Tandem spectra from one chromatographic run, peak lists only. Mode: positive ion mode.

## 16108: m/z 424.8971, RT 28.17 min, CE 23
- over 40%: 67.069 / 202.066 / 268.970 / 416.377

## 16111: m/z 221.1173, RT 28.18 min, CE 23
- over 40%: 221.117
- 10 to 40%: 90.977
- up to 10%: 58.007 / 113.871

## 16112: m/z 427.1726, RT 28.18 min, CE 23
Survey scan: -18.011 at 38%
- over 40%: 427.172
- 10 to 40%: 56.054 / 152.087 / 425.093

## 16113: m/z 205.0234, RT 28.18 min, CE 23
- over 40%: 205.023
- 10 to 40%: 56.943 / 71.090 / 88.978

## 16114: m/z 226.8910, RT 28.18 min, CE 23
- over 40%: 72.016 / 90.977 / 93.079 / 137.833 / 146.089 / 193.782 / 207.172

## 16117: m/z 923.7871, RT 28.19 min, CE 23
- over 40%: 923.786
- 10 to 40%: 187.785 / 299.263 / 394.142

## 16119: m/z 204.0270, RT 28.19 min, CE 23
- over 40%: 204.027
- 10 to 40%: 79.942 / 134.046

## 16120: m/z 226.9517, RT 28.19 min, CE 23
- over 40%: 53.012 / 86.064 / 90.977 / 129.991

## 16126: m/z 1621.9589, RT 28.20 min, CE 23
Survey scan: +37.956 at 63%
- over 40%: 1621.963
- 10 to 40%: 153.922 / 171.523 / 177.304 / 200.987 / 224.118 / 282.125 / 291.693 / 624.121 / 928.255 / 1202.548 / 1358.048 / 1507.252

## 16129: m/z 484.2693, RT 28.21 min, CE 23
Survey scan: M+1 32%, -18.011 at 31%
- over 40%: 52.065 / 161.892 / 165.937 / 184.940 / 197.004 / 275.921 / 433.019 / 484.275

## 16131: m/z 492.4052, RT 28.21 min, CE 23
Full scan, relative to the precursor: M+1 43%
- over 40%: 62.991 / 77.919 / 115.117 / 201.925 / 226.110 / 341.944 / 422.891 / 425.258 / 444.090

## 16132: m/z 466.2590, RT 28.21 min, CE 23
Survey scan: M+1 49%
- over 40%: 50.016 / 199.013 / 210.151 / 330.902

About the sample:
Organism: Homo sapiens
Mass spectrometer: Thermo Orbitrap Exploris 240
Preparation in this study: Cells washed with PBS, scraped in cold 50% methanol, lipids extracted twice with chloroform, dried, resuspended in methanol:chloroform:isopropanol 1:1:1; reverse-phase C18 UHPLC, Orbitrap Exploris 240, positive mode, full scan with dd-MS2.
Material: cultured fibroblast cells
Time: 48 hours post infection
Strain: HFF-hTERT fibroblasts
Treatment: mock infection
This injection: infection status: Uninfected
Data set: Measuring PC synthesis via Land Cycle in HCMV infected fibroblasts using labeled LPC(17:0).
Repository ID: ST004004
